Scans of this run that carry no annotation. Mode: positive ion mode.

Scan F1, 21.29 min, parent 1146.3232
Major (above 30% of base peak):
355.2071; 429.0592; 430.1902; 1111.7184; 1112.3911
Moderate (10-30%):
281.0424; 356.1373; 445.1752; 503.1448; 504.2504; 1110.7078
Minor (below 10%):
267.0689; 316.0153; 326.0869; 340.9876; 359.0310; 371.1172; 415.1908; 446.2741; 800.3666; 1095.8218; 1096.5114

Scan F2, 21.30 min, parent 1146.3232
Major (above 30% of base peak):
355.1085; 429.1069; 1110.6608; 1111.3441
Moderate (10-30%):
281.0934; 340.9976; 371.0724; 503.1450; 1095.3983; 1109.3525
Minor (below 10%):
324.9987; 445.1339; 519.1016; 577.2197; 651.2033

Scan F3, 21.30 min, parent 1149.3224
Major (above 30% of base peak):
1113.7955; 1114.4446
Moderate (10-30%):
355.2548; 356.2073; 429.2164; 430.2053; 432.1871; 1112.4979
Minor (below 10%):
251.1945; 269.9210; 281.0138; 282.2663; 343.2697; 357.0642; 371.2864; 372.1082; 504.0848; 504.8314; 506.2657; 520.1788; 876.3967; 1064.4270

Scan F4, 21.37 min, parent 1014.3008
Major (above 30% of base peak):
237.0790; 266.9989; 281.0510; 285.0091; 341.0172; 342.0178; 355.0696; 356.0699; 357.0672
Moderate (10-30%):
147.0656; 149.0446; 207.0323; 221.0833; 223.0640; 225.0435; 238.0796; 239.0757; 267.9998; 268.9957; 282.0513; 283.0481; 286.0083; 299.0609; 343.0151; 359.0281; 360.0280; 361.0258
Minor (below 10%):
300.0598

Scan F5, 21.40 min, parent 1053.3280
Major (above 30% of base peak):
890.9791; 965.1273
Moderate (10-30%):
479.4406; 668.7473; 683.1097; 699.5884; 729.5372; 768.8643; 793.5316; 803.0026; 824.6799; 835.4498; 851.5916; 854.7589; 919.8376; 992.7242; 1034.2070; 1035.6301; 1037.0811
Minor (below 10%):
399.0754; 656.5505; 794.8370; 821.6044; 830.9620; 877.1219; 953.0888; 995.5870; 1000.6915

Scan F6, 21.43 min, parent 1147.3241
Major (above 30% of base peak):
355.1190; 429.1017; 1113.2872
Moderate (10-30%):
297.1280; 341.0400; 357.0544; 430.1275; 431.1529; 503.1118; 505.3073; 795.7448; 828.6204; 1092.8850; 1097.4276; 1112.5012; 1118.6322
Minor (below 10%):
324.8692; 446.1449; 504.0331; 722.6387; 793.6995; 816.5877

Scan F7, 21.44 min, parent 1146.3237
Major (above 30% of base peak):
355.1719; 429.2114; 1111.3363
Moderate (10-30%):
415.0901; 782.9500; 1110.1259; 1110.7352
Minor (below 10%):
299.0282; 324.9162; 341.2214; 371.2673; 444.9480; 503.2947; 651.2015; 753.7609; 1085.8662; 1107.8767; 1109.0507

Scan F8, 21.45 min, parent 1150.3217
Major (above 30% of base peak):
431.1284; 765.7360; 1115.3662
Moderate (10-30%):
281.0361; 505.1517; 528.1590; 586.3699; 769.7694; 793.7007; 820.6366; 829.3096; 861.6002; 952.7185
Minor (below 10%):
345.0123; 359.1084; 429.0671; 430.3932; 448.4160; 506.1854; 808.6710; 814.9024; 845.5618; 871.5800; 1064.5970; 1094.3883; 1113.6962; 1134.0212

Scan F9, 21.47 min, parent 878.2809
Major (above 30% of base peak):
829.2472
Moderate (10-30%):
237.0597; 828.5906
Minor (below 10%):
607.1302

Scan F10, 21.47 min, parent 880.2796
Major (above 30% of base peak):
237.0793
Moderate (10-30%):
238.0799; 239.0759
Minor (below 10%):
163.0604; 311.0981

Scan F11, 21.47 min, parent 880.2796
Major (above 30% of base peak):
831.1607
Moderate (10-30%):
237.0539; 830.1467
Minor (below 10%):
238.0516

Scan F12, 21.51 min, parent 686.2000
Major (above 30% of base peak):
149.0448; 221.0843; 341.0176; 342.0180; 343.0154; 355.0700; 356.0704; 357.0676; 359.0284; 361.0260; 431.0872
Moderate (10-30%):
147.0656; 207.0323; 222.0849; 223.0797; 225.0430; 239.0950; 266.9991; 281.0512; 282.0515; 283.0484; 285.0096; 360.0289; 402.9825; 429.0880; 430.0894
Minor (below 10%):
400.9846; 401.9847

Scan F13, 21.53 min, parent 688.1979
Major (above 30% of base peak):
149.0446; 221.0840; 341.0172; 342.0177; 343.0150; 344.0155; 356.0699; 357.0674; 361.0256; 431.0862
Moderate (10-30%):
147.0655; 207.0323; 222.0847; 223.0804; 225.0433; 281.0502; 283.0483; 345.0125; 355.0699; 358.0674; 359.0325; 360.0289; 362.0262; 363.0238; 402.9831; 430.0892; 432.0862; 433.0851

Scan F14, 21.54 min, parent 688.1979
Major (above 30% of base peak):
430.1597; 431.1028; 432.0867; 433.0518
Moderate (10-30%):
342.9740; 357.0641; 358.0597; 429.1393
Minor (below 10%):
341.0287; 341.9878; 343.9850; 345.0048; 355.0760; 356.0830; 359.0394

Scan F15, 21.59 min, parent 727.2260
Major (above 30% of base peak):
390.2740; 391.3405; 683.5685; 709.5529
Moderate (10-30%):
684.5704; 710.5673
Minor (below 10%):
337.3878; 343.1963; 364.2856; 365.2802; 443.2266; 492.1759; 577.0657; 602.6999; 603.6356; 628.7983; 663.7890; 666.7595; 667.5095; 682.4182; 691.6116; 708.6411; 718.0734

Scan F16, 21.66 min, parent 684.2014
Major (above 30% of base peak):
221.0841; 341.0173; 355.0698; 359.0282; 429.0880
Moderate (10-30%):
149.0447; 207.0322; 225.0428; 281.0510; 339.2889; 400.9839
Minor (below 10%):
147.0655; 223.0634; 239.0949; 266.9987; 285.0094; 295.1027; 299.0616; 475.0023; 489.0557

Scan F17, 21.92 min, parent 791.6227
Major (above 30% of base peak):
184.0384; 185.0135
Moderate (10-30%):
186.0188
Minor (below 10%):
761.9101

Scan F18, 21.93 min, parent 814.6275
Major (above 30% of base peak):
184.0695
Moderate (10-30%):
185.0421; 754.5851
Minor (below 10%):
186.0276; 795.7054; 796.6694

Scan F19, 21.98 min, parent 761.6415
Major (above 30% of base peak):
184.0658
Moderate (10-30%):
185.0266; 742.6697

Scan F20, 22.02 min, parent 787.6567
Major (above 30% of base peak):
184.0890
Moderate (10-30%):
185.0777; 769.7061
Minor (below 10%):
186.0549

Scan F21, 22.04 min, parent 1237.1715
Major (above 30% of base peak):
1101.0155; 1189.0720; 1203.0168
Moderate (10-30%):
832.3828; 1115.0834; 1188.2761; 1205.0530; 1220.9783
Minor (below 10%):
831.3652; 1013.0930; 1027.0160; 1100.0288; 1114.2012; 1203.9812

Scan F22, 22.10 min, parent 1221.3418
Major (above 30% of base peak):
1185.7500; 1187.0994
Moderate (10-30%):
340.9846; 355.1043; 357.0757; 429.1049; 430.0952; 431.0607; 505.0204; 1171.2334
Minor (below 10%):
281.1269; 282.2169; 342.0377; 356.1273; 371.0413; 415.0136; 445.1856; 503.1512; 504.0862; 816.4339

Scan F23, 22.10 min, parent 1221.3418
Major (above 30% of base peak):
355.2374; 429.0544; 1186.3020
Moderate (10-30%):
371.0859; 430.0946; 503.0480; 504.0309; 1185.2743
Minor (below 10%):
281.1422; 325.1353; 341.1090; 342.0771; 415.1863; 810.2803; 1169.5287; 1183.2151; 1184.2333

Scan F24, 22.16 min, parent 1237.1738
Major (above 30% of base peak):
1101.1027; 1115.1932; 1131.1272; 1189.0724; 1203.0887
Moderate (10-30%):
1130.3842; 1205.0779; 1221.1195
Minor (below 10%):
1027.1598; 1100.2533; 1114.1909; 1203.9479

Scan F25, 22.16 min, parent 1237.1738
Major (above 30% of base peak):
1100.0935; 1114.1046; 1130.0743; 1188.0714; 1202.2468
Moderate (10-30%):
1026.0410; 1129.2233; 1204.0950; 1220.1278
Minor (below 10%):
1012.0026; 1113.2581; 1187.0691; 1201.5461

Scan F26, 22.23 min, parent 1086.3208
Major (above 30% of base peak):
355.2586; 429.2264; 1038.0500; 1052.4026
Moderate (10-30%):
281.0124; 325.0149; 356.1240; 371.0871; 416.1760; 430.1963; 503.1190; 503.9860; 577.9619; 895.2016; 1036.7408
Minor (below 10%):
282.2463; 295.1985; 341.0275; 370.0162; 372.3577; 649.9323; 835.8104; 910.9521; 935.6206; 966.0308; 990.4543; 1027.9166; 1069.5815

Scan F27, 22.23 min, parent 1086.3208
Major (above 30% of base peak):
355.0573; 1037.1714
Moderate (10-30%):
341.0874; 371.1573; 429.1472; 445.1188; 503.1802; 998.0123; 1035.5116; 1051.0892; 1068.0902
Minor (below 10%):
266.9869; 280.9799; 415.2134; 427.7968; 577.1387; 651.5902; 657.6234; 694.1932; 778.6935; 799.6027; 833.6830; 958.7285; 982.0483; 1000.9023; 1021.2653; 1026.8213; 1029.0398

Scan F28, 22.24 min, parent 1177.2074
Major (above 30% of base peak):
1041.0972; 1055.0531; 1129.1659; 1145.1515; 1161.2863
Moderate (10-30%):
953.1914; 967.1001; 1143.1411; 1160.6257
Minor (below 10%):
879.0243; 952.1832; 965.0878; 1039.1361; 1040.1594; 1071.2477; 1128.0597; 1144.2604; 1159.8273

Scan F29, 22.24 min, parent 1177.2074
Major (above 30% of base peak):
1039.9850; 1054.2164; 1128.0245; 1143.9834; 1160.0145
Moderate (10-30%):
966.0272; 1142.2251
Minor (below 10%):
878.0656; 951.9523; 965.0485; 1039.0533; 1053.3461; 1070.1038; 1141.2527

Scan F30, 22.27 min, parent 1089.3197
Major (above 30% of base peak):
503.0992; 1040.3285
Moderate (10-30%):
327.2158; 355.0796; 356.1379; 357.1719; 504.1904; 578.2847; 579.2347; 802.4113; 1000.1282; 1004.8118; 1038.3309; 1050.8821; 1054.5992
Minor (below 10%):
269.1143; 325.2101; 343.3712; 429.1937; 431.1445; 431.9764; 445.2141; 448.1438; 519.1469; 623.5539; 817.1511; 1056.3373

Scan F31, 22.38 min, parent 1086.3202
Major (above 30% of base peak):
1053.9178; 1070.2062
Moderate (10-30%):
966.0880; 1069.5115
Minor (below 10%):
1038.2653

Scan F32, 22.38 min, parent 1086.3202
Major (above 30% of base peak):
1053.1696; 1069.0479
Moderate (10-30%):
965.0626; 1052.1881

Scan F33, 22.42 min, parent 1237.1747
Major (above 30% of base peak):
1101.0679; 1115.1110; 1189.1195; 1203.2736; 1205.1575; 1221.1860
Moderate (10-30%):
1100.1699; 1188.4532
Minor (below 10%):
1013.1180; 1026.9337; 1114.2758; 1131.3450; 1202.5735; 1220.0338

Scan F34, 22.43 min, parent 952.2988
Major (above 30% of base peak):
903.3235
Moderate (10-30%):
237.1373; 902.3944
Minor (below 10%):
681.2343

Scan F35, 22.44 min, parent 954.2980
Major (above 30% of base peak):
237.0792
Moderate (10-30%):
238.0798; 239.0759
Minor (below 10%):
163.0601; 207.0688; 223.0636; 311.0980

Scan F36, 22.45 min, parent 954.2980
Major (above 30% of base peak):
904.2257; 905.2649
Moderate (10-30%):
237.0543

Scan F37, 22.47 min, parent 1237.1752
Major (above 30% of base peak):
1100.1226; 1188.2039; 1204.0721
Moderate (10-30%):
850.3659; 1026.1339; 1114.2645; 1202.1555; 1219.6045; 1220.2418
Minor (below 10%):
633.6477; 813.4128; 845.7300; 877.0171; 966.2292; 1025.2747; 1099.1138; 1130.0348; 1187.5839; 1205.8658

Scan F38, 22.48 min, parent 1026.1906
Major (above 30% of base peak):
147.0656; 149.0448; 221.0844; 460.9514; 534.9699; 594.9365; 654.9039; 728.9225
Moderate (10-30%):
225.0429; 239.0950; 281.0511; 341.0177; 400.9845; 608.9890; 668.9559; 742.9739
Minor (below 10%):
207.0324; 266.9988; 285.0092; 299.0618; 326.9657; 344.9762; 355.0706; 359.0286; 415.0366; 418.9947; 475.0034; 816.9927

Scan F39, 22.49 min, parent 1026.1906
Major (above 30% of base peak):
993.0168
Moderate (10-30%):
905.0288; 1009.0548

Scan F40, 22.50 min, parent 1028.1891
Major (above 30% of base peak):
147.0653; 149.0447; 221.0843; 400.9843; 460.9493; 594.9351; 595.9360; 596.9351; 728.9240; 729.9216; 730.9211
Moderate (10-30%):
207.0314; 222.0838; 225.0425; 239.0946; 281.0505; 341.0177; 401.9815; 461.9543; 462.9479; 534.9698; 535.9713; 536.9676; 654.9042; 655.9009; 656.9017; 743.9736; 744.9723

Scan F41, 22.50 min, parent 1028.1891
Major (above 30% of base peak):
994.3317; 995.1790
Moderate (10-30%):
906.1853; 907.1192; 993.5997; 1010.1041; 1011.1584

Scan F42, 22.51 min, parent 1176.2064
Major (above 30% of base peak):
1040.1331; 1128.2853; 1142.2587; 1160.3423
Moderate (10-30%):
966.2191; 1054.0645; 1141.3909; 1144.2258
Minor (below 10%):
952.1445; 965.2902; 1039.2023; 1070.2380; 1127.4442; 1159.5354

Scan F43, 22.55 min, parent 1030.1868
Major (above 30% of base peak):
996.3196; 997.1334
Moderate (10-30%):
908.0789; 909.0521; 995.5007; 1011.9717; 1013.0847
Minor (below 10%):
907.1432

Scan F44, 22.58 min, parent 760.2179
Major (above 30% of base peak):
147.0655; 149.0446; 221.0841; 281.0509; 282.0513; 283.0482; 299.0615; 341.0173; 342.0177; 343.0151; 415.0363
Moderate (10-30%):
207.0322; 222.0848; 223.0800; 225.0428; 300.0616; 301.0587; 326.9651; 355.0697; 356.0702; 357.0672; 359.0283; 360.0284; 361.0255; 416.0367; 417.0347
Minor (below 10%):
239.0947; 431.0869

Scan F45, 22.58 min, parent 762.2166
Major (above 30% of base peak):
147.0656; 149.0448; 221.0844; 222.0849; 281.0511; 282.0515; 283.0483; 284.0489; 299.0617; 300.0618; 301.0590; 341.0176; 342.0178; 343.0155; 344.0154; 357.0673; 361.0259; 416.0372; 417.0346; 418.0342
Moderate (10-30%):
151.0414; 184.0734; 223.0805; 225.0431; 355.0700; 356.0704; 359.0287; 360.0286

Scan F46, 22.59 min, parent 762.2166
Major (above 30% of base peak):
281.0709; 282.0428; 283.0213; 430.0658; 431.0687; 432.0566; 504.1132; 505.0854; 506.0462; 507.0150
Moderate (10-30%):
284.0060; 285.0180; 298.9238; 300.0263; 301.0292; 342.0164; 343.0009; 356.0499; 357.0644; 429.0930; 433.0573; 503.0975
Minor (below 10%):
341.0020; 355.0613; 358.0641; 417.0257; 638.5576; 744.1566

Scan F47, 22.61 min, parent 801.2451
Major (above 30% of base peak):
184.0696
Moderate (10-30%):
185.0579; 782.6745

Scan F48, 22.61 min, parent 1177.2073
Major (above 30% of base peak):
1042.0624; 1130.0894; 1143.5693; 1144.1814
Moderate (10-30%):
953.9986; 968.0012; 1041.2428; 1056.1746; 1129.2227; 1145.8428; 1162.0645
Minor (below 10%):
880.0115; 967.2961; 1040.0558; 1055.0365; 1072.1091

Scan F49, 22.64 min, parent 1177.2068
Major (above 30% of base peak):
1041.1006; 1129.0956; 1142.9891
Moderate (10-30%):
967.0028; 1055.0793
Minor (below 10%):
953.0897; 1040.1473; 1057.3497; 1071.0542; 1128.3483; 1143.7634; 1145.0834; 1160.8623

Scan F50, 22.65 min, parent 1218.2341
Major (above 30% of base peak):
819.0834; 819.8325
Moderate (10-30%):
789.4866; 911.3959
Minor (below 10%):
910.6440

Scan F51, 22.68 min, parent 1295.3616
Major (above 30% of base peak):
355.1137; 429.0903; 1260.6481; 1261.3536
Moderate (10-30%):
280.9933; 283.0094; 341.0124; 356.0508; 430.1439; 431.1229; 445.1863; 503.1492; 505.2542; 1245.1935; 1259.5072
Minor (below 10%):
342.0593; 343.0295; 357.1243; 371.0643; 427.5122; 447.1287; 491.2794; 504.1487; 579.0042; 891.3210; 1201.7313; 1243.8110

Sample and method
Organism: Homo sapiens
Study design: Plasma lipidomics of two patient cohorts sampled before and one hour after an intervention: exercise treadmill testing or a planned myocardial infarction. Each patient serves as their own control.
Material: plasma
Extract: modified Folch chloroform/methanol
Method: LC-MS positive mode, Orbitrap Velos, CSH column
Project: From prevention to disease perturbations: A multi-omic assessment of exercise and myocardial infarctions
